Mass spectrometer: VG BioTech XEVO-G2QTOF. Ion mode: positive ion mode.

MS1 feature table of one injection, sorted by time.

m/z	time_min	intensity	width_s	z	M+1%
186.953	7.85	1.4e2	1	-	-
169.975	7.86	3.0e2	3	-	-
110.019	7.86	2.0e2	2	-	-
91.504	7.86	1.8e2	6	-	-
188.956	7.86	1.7e2	2	-	-
295.230	7.86	1.3e2	4	-	-
186.982	7.87	2.6e2	3	-	-
130.010	7.87	1.7e2	2	-	-
269.211	7.87	2.2e2	2	-	-
154.992	7.87	1.4e2	5	-	-
130.967	7.88	2.0e2	2	-	-
355.102	7.88	1.4e2	3	-	-
156.989	7.88	2.1e2	2	-	-
158.004	7.89	2.1e2	3	-	-
147.927	7.89	1.9e2	2	-	-
153.123	7.89	1.2e2	2	-	-
90.509	7.89	2.6e2	1	-	-
511.205	7.89	2.5e2	1	-	-
153.127	7.89	1.6e2	2	-	-
163.148	7.89	1.5e2	9	-	-
188.955	7.89	2.6e2	1	-	-
113.017	7.89	2.3e2	3	-	-
197.151	7.90	1.4e2	3	-	-
158.002	7.90	3.1e2	10	-	-
140.997	7.90	2.3e2	2	-	-
269.205	7.91	2.6e2	2	-	-
223.988	7.91	2.2e2	2	-	-
251.142	7.91	1.6e2	3	-	-
239.207	7.91	1.3e2	2	-	-
199.169	7.92	2.9e2	1	-	-
94.045	7.92	2.1e2	2	-	-
102.011	7.92	1.8e2	1	-	-
153.132	7.92	1.4e2	3	-	-
186.979	7.93	2.7e2	4	-	-
188.963	7.93	2.2e2	1	-	-
269.217	7.93	2.1e2	1	-	-
295.223	7.93	1.6e2	4	-	-
91.506	7.93	1.8e2	2	-	-
154.990	7.93	1.5e2	1	-	-
128.949	7.93	1.3e2	5	-	-
251.199	7.94	2.5e2	8	-	-
194.118	7.94	2.2e2	5	-	-
111.519	7.94	2.5e2	2	-	-
169.978	7.94	1.5e2	2	-	-
186.954	7.95	2.0e2	6	-	-
182.985	7.95	1.3e2	2	-	-
158.984	7.95	1.2e2	3	-	-
113.015	7.95	3.3e2	1	-	-
190.957	7.95	2.9e2	7	-	-
195.991	7.95	1.7e2	1	-	-
131.534	7.95	2.0e2	9	-	-
165.983	7.95	1.4e2	6	-	-
140.993	7.95	1.3e2	3	-	-
153.127	7.96	1.7e2	3	-	-
171.991	7.96	1.5e2	3	-	-
130.047	7.96	1.4e2	4	-	-
167.143	7.96	1.4e2	2	-	-
112.519	7.99	3.0e2	3	-	-
156.987	7.99	2.2e2	3	-	-
102.032	7.99	2.2e2	3	-	-
130.966	7.99	1.8e2	2	-	-
141.956	7.99	1.4e2	3	-	-
269.214	7.99	1.5e2	3	-	-
111.521	8.00	4.1e2	4	-	-
156.991	8.00	1.5e2	4	-	-
281.249	8.00	3.3e2	5	-	-
186.983	8.00	3.0e2	3	-	-
195.995	8.00	1.7e2	3	-	-
91.504	8.01	2.2e2	4	-	-
89.506	8.01	1.6e2	3	-	-
130.009	8.01	1.3e2	4	-	-
90.503	8.01	2.9e2	1	-	-
188.960	8.01	1.9e2	3	-	-
449.108	8.02	1.8e2	1	-	-
171.151	8.02	1.4e2	1	-	-
128.951	8.02	1.6e2	3	-	-
99.512	8.02	1.6e2	2	-	-
181.159	8.03	1.2e2	2	-	-
186.958	8.03	2.2e2	3	-	-
213.183	8.04	1.7e2	3	-	-
197.153	8.04	1.2e2	2	-	-
141.984	8.04	2.7e2	3	-	-
140.997	8.04	2.3e2	2	-	-
158.986	8.04	1.3e2	3	-	-
126.973	8.04	1.3e2	3	-	-
188.956	8.04	2.4e2	2	-	-
130.047	8.04	1.9e2	2	-	-
199.165	8.05	1.6e2	4	-	-
110.021	8.05	1.8e2	4	-	-
227.197	8.06	2.3e2	2	-	-
209.190	8.06	1.8e2	1	-	-
186.952	8.06	1.5e2	2	-	-
174.954	8.06	1.2e2	1	-	-
102.032	8.07	1.2e2	2	-	-
147.930	8.08	2.8e2	6	-	-
153.126	8.08	1.5e2	1	-	-
94.046	8.08	1.4e2	2	-	-
141.958	8.08	1.3e2	1	-	-
101.071	8.08	1.3e2	2	-	-
113.017	8.09	2.2e2	1	-	-
449.110	8.09	1.9e2	1	-	-
295.231	8.09	1.2e2	1	-	-
281.249	8.09	3.5e2	2	-	-
130.009	8.09	2.3e2	2	-	-
129.130	8.09	1.9e2	1	-	-
279.229	8.09	1.9e2	2	-	-
140.998	8.09	1.3e2	1	-	-
163.038	8.10	2.4e2	1	-	-
223.986	8.10	1.9e2	5	-	-
182.962	8.10	1.5e2	2	-	-
188.955	8.10	1.7e2	1	-	-
251.142	8.10	1.2e2	2	-	-
90.511	8.10	1.2e2	3	-	-
186.978	8.11	2.6e2	1	-	-
190.953	8.11	2.0e2	2	-	-
227.197	8.11	1.7e2	2	-	-
130.967	8.11	1.4e2	5	-	-
199.170	8.12	2.8e2	2	-	-
190.958	8.12	2.7e2	2	-	-
114.016	8.12	1.9e2	2	-	-
431.219	8.12	1.7e2	2	-	-
171.147	8.12	1.5e2	2	-	-
186.956	8.12	1.5e2	2	-	-
195.995	8.12	1.4e2	5	-	-
213.187	8.12	1.4e2	2	-	-
129.127	8.12	3.8e2	4	-	-
113.019	8.12	2.7e2	2	-	-
158.003	8.12	2.4e2	3	-	-
147.932	8.12	1.8e2	1	-	-
131.533	8.12	1.7e2	6	-	-
142.988	8.12	1.7e2	3	-	-
211.171	8.13	1.4e2	4	-	-
102.034	8.13	1.2e2	3	-	-
110.020	8.13	3.5e2	4	-	-
148.061	8.13	1.3e2	10	-	-
115.963	8.13	1.2e2	4	-	-
132.531	8.14	1.3e2	3	-	-
156.988	8.14	2.5e2	6	-	-
111.118	8.14	2.4e2	2	-	-
94.044	8.14	1.3e2	2	-	-
89.505	8.14	1.2e2	3	-	-
186.982	8.16	3.0e2	5	-	-
387.194	8.16	2.2e2	5	-	-
251.201	8.16	2.0e2	5	-	-
387.186	8.17	2.4e2	3	-	-
163.035	8.17	2.4e2	4	-	-
171.150	8.17	1.4e2	6	-	-
281.243	8.17	3.7e2	3	-	-
149.931	8.17	2.2e2	6	-	-
140.991	8.17	1.5e2	4	-	-
112.516	8.17	1.3e2	3	-	-
91.502	8.18	2.5e2	2	-	-
177.165	8.18	1.5e2	3	-	-
113.016	8.18	2.1e2	5	-	-
153.129	8.18	1.9e2	4	-	-
149.134	8.18	1.2e2	1	-	-
185.155	8.19	1.8e2	1	-	-
186.979	8.19	2.2e2	3	-	-
237.184	8.19	1.6e2	2	-	-
295.235	8.20	1.2e2	2	-	-
186.958	8.20	2.0e2	1	-	-
449.114	8.20	1.9e2	2	-	-
147.931	8.21	2.2e2	11	-	-
111.520	8.21	4.0e2	6	-	-
143.959	8.21	1.6e2	3	-	-
163.039	8.22	3.3e2	2	-	-
223.989	8.22	2.8e2	1	-	-
140.995	8.22	2.2e2	5	-	-
281.250	8.23	2.6e2	10	-	-
94.045	8.23	2.0e2	1	-	-
156.991	8.23	1.8e2	1	-	-
158.987	8.23	1.4e2	2	-	-
182.961	8.23	1.4e2	3	-	-
171.145	8.24	1.6e2	3	-	-
167.146	8.24	1.3e2	1	-	-
112.519	8.25	2.2e2	3	-	-
131.532	8.25	1.9e2	3	-	-
158.005	8.25	1.7e2	1	-	-
195.994	8.25	1.4e2	5	-	-
449.102	8.26	1.3e2	2	-	-
102.033	8.26	2.0e2	2	-	-
91.500	8.26	1.8e2	2	-	-
186.959	8.26	1.4e2	1	-	-
158.984	8.26	1.2e2	4	-	-
297.243	8.27	1.8e2	3	-	-
251.195	8.27	1.7e2	1	-	-
190.959	8.27	1.7e2	1	-	-
186.982	8.27	2.9e2	5	-	-
140.997	8.27	2.5e2	2	-	-
279.233	8.28	2.7e2	2	-	-
213.184	8.28	1.9e2	2	-	-
211.166	8.28	1.8e2	1	-	-
182.957	8.28	1.4e2	2	-	-
171.153	8.28	1.5e2	2	-	-
112.517	8.28	2.0e2	2	-	-
101.070	8.28	1.6e2	5	-	-
141.982	8.29	2.0e2	7	-	-
128.950	8.29	1.4e2	5	-	-
182.962	8.30	1.9e2	1	-	-
130.048	8.31	1.7e2	4	-	-
149.130	8.31	1.4e2	3	-	-
199.168	8.34	2.5e2	5	-	-
156.990	8.34	2.4e2	3	-	-
211.169	8.34	1.3e2	2	-	-
295.224	8.34	2.0e2	4	-	-
110.018	8.35	3.2e2	3	-	-
223.990	8.35	2.0e2	5	-	-
111.116	8.35	3.4e2	4	-	-
169.975	8.35	2.4e2	3	-	-
190.955	8.35	1.9e2	3	-	-
99.512	8.35	1.2e2	3	-	-
186.979	8.35	2.7e2	4	-	-
213.186	8.35	1.6e2	1	-	-
113.017	8.36	3.1e2	5	-	-
158.004	8.36	2.7e2	4	-	-
251.141	8.36	1.7e2	6	-	-
160.979	8.36	1.5e2	2	-	-
251.201	8.36	1.5e2	5	-	-
195.988	8.36	1.4e2	1	-	-
94.045	8.36	1.3e2	2	-	-
165.984	8.36	1.4e2	4	-	-
69.070	8.37	1.3e2	2	-	-
109.100	8.37	1.2e2	3	-	-
89.506	8.37	1.2e2	2	-	-
195.173	8.37	1.9e2	2	-	-
251.164	8.37	1.7e2	2	-	-
221.971	8.37	1.2e2	2	-	-
153.127	8.37	1.8e2	1	-	-
227.205	8.37	1.2e2	1	-	-
163.038	8.38	2.1e2	2	-	-
188.957	8.38	2.2e2	7	-	-
142.990	8.38	1.2e2	3	-	-
169.974	8.39	1.9e2	2	-	-
178.988	8.39	1.3e2	2	-	-
223.985	8.39	1.2e2	2	-	-
279.231	8.39	3.7e2	2	1	19
148.061	8.39	1.5e2	4	-	-
90.506	8.40	3.9e2	4	-	-
141.984	8.40	2.7e2	3	-	-
199.172	8.40	1.7e2	2	-	-
297.245	8.41	1.7e2	5	-	-
213.183	8.41	1.6e2	1	-	-
211.167	8.41	1.4e2	2	-	-
171.140	8.41	1.3e2	2	-	-
186.980	8.41	3.0e2	2	-	-
188.960	8.42	1.4e2	2	-	-
186.959	8.42	1.2e2	3	-	-
147.931	8.43	2.4e2	11	-	-
141.981	8.43	2.1e2	2	-	-
186.983	8.43	3.2e2	3	-	-
223.992	8.43	1.8e2	1	-	-
102.127	8.44	1.5e2	1	-	-
199.165	8.44	1.3e2	2	-	-
223.986	8.45	2.4e2	1	-	-
195.992	8.45	1.7e2	1	-	-
297.249	8.45	2.0e2	2	-	-
190.955	8.45	2.5e2	1	-	-
91.504	8.46	3.6e2	1	-	-
171.146	8.46	1.7e2	2	-	-
279.229	8.47	4.3e2	3	-	-
223.991	8.47	2.3e2	3	-	-
131.533	8.48	2.0e2	5	-	-
110.018	8.48	1.6e2	6	-	-
169.977	8.48	1.4e2	5	-	-
130.007	8.48	1.4e2	1	-	-
112.519	8.48	2.7e2	5	-	-
143.958	8.48	1.4e2	7	-	-
148.062	8.48	1.3e2	6	-	-
182.961	8.49	2.0e2	3	-	-
171.149	8.51	1.5e2	4	-	-
178.990	8.51	1.2e2	3	-	-
211.168	8.52	1.7e2	3	-	-
227.200	8.52	1.6e2	4	-	-
199.168	8.52	1.2e2	3	-	-
279.233	8.53	3.5e2	10	-	-
188.957	8.53	3.2e2	1	-	-
153.127	8.53	1.3e2	2	-	-
297.239	8.53	2.2e2	5	-	-
213.152	8.53	1.9e2	2	-	-
295.227	8.54	1.9e2	2	-	-
143.959	8.54	1.5e2	4	-	-
449.107	8.54	1.2e2	7	-	-
154.965	8.55	1.2e2	2	-	-
163.037	8.55	2.8e2	8	-	-
140.995	8.55	2.4e2	12	-	-
163.040	8.55	2.1e2	3	-	-
131.532	8.55	2.0e2	2	-	-
297.245	8.56	2.4e2	2	-	-
90.511	8.57	1.4e2	2	-	-
186.972	8.57	1.3e2	2	-	-
199.989	8.57	1.5e2	2	-	-
190.955	8.57	1.7e2	3	-	-
227.201	8.57	1.4e2	1	-	-
223.988	8.58	2.2e2	4	-	-
188.959	8.58	2.2e2	1	-	-
149.931	8.58	2.2e2	7	-	-
91.502	8.58	2.0e2	5	-	-
284.911	8.59	1.4e2	2	-	-
297.248	8.59	1.9e2	2	-	-
165.983	8.60	2.3e2	3	-	-
153.127	8.60	1.8e2	2	-	-
195.994	8.60	1.6e2	4	-	-
109.521	8.61	1.5e2	2	-	-
112.517	8.61	2.3e2	2	-	-
251.201	8.61	1.6e2	2	-	-
101.070	8.61	1.5e2	1	-	-
130.053	8.61	1.4e2	2	-	-
182.965	8.61	1.2e2	2	-	-
297.237	8.62	1.6e2	3	-	-
253.222	8.62	1.5e2	2	-	-
251.137	8.62	1.4e2	2	-	-
188.962	8.63	2.0e2	2	-	-
165.982	8.63	2.0e2	1	-	-
176.095	8.63	1.4e2	1	-	-
85.074	8.63	1.3e2	6	-	-
293.209	8.63	1.3e2	3	-	-
293.216	8.63	1.9e2	3	-	-
148.061	8.63	1.5e2	3	-	-
251.147	8.63	1.2e2	1	-	-
132.530	8.63	1.3e2	1	-	-
110.020	8.64	2.5e2	1	-	-
140.995	8.65	2.1e2	5	-	-
449.108	8.65	1.4e2	4	-	-
169.977	8.65	1.8e2	1	-	-
163.043	8.65	1.6e2	5	-	-
467.240	8.65	1.4e2	2	-	-
112.522	8.65	1.2e2	3	-	-
190.958	8.65	2.3e2	6	-	-
281.246	8.65	2.2e2	3	-	-
251.137	8.65	1.9e2	1	-	-
280.233	8.65	1.3e2	5	-	-
227.202	8.66	2.1e2	6	-	-
130.967	8.66	1.2e2	3	-	-
279.231	8.69	3.7e2	5	-	-
130.050	8.69	2.1e2	5	-	-
297.251	8.69	1.8e2	5	-	-
293.209	8.69	1.4e2	3	-	-
253.220	8.69	1.7e2	3	-	-
171.150	8.69	1.6e2	1	-	-
169.973	8.69	1.3e2	5	-	-
141.958	8.70	1.4e2	3	-	-
281.253	8.70	1.3e2	2	-	-
186.981	8.71	3.4e2	6	-	-
195.997	8.71	1.4e2	4	-	-
251.142	8.71	1.3e2	3	-	-
113.017	8.71	4.0e2	2	-	-
112.515	8.71	1.4e2	3	-	-
163.038	8.71	3.2e2	4	-	-
158.961	8.72	3.4e2	2	-	-
149.935	8.72	1.4e2	1	-	-
449.106	8.73	1.5e2	4	-	-
128.950	8.73	1.4e2	1	-	-
101.069	8.74	1.3e2	2	-	-
85.078	8.74	1.2e2	5	-	-
156.988	8.74	2.5e2	3	-	-
140.998	8.74	1.5e2	2	-	-
190.961	8.74	1.4e2	4	-	-
158.000	8.75	2.2e2	4	-	-
281.239	8.75	1.7e2	2	-	-
335.196	8.75	1.2e2	4	-	-
279.235	8.75	2.8e2	2	-	-
149.931	8.75	1.7e2	3	-	-
165.984	8.75	1.9e2	1	-	-
188.954	8.75	1.5e2	2	-	-
142.991	8.76	1.3e2	1	-	-
140.993	8.76	1.3e2	1	-	-
329.255	8.76	1.3e2	2	-	-
141.983	8.77	4.1e2	3	-	-
110.020	8.77	2.6e2	2	-	-
223.989	8.77	2.5e2	5	-	-
182.962	8.77	1.9e2	2	-	-
188.959	8.78	2.4e2	1	-	-
297.241	8.78	2.4e2	3	-	-
91.506	8.78	3.2e2	1	-	-
281.252	8.78	2.1e2	2	-	-
199.168	8.78	1.2e2	4	-	-
90.502	8.79	2.9e2	3	-	-
153.129	8.79	1.9e2	1	-	-
115.965	8.79	1.5e2	3	-	-
85.076	8.79	1.4e2	1	-	-
156.993	8.79	1.8e2	5	-	-
140.993	8.80	2.4e2	2	-	-
223.068	8.80	1.3e2	2	-	-
169.980	8.81	1.3e2	1	-	-
253.214	8.81	1.2e2	7	-	-
99.511	8.81	1.6e2	2	-	-
94.044	8.81	1.2e2	3	-	-
279.232	8.82	3.7e2	4	-	-
132.531	8.82	1.6e2	4	-	-
449.111	8.82	1.2e2	2	-	-
156.989	8.82	2.3e2	3	-	-
158.003	8.83	1.3e2	5	-	-
141.983	8.83	3.5e2	9	-	-
91.503	8.83	2.4e2	2	-	-
163.036	8.83	2.4e2	4	-	-
85.076	8.83	1.4e2	4	-	-
149.929	8.84	3.0e2	6	-	-
281.245	8.84	1.8e2	2	-	-
213.180	8.84	1.2e2	3	-	-
165.984	8.87	1.6e2	3	-	-
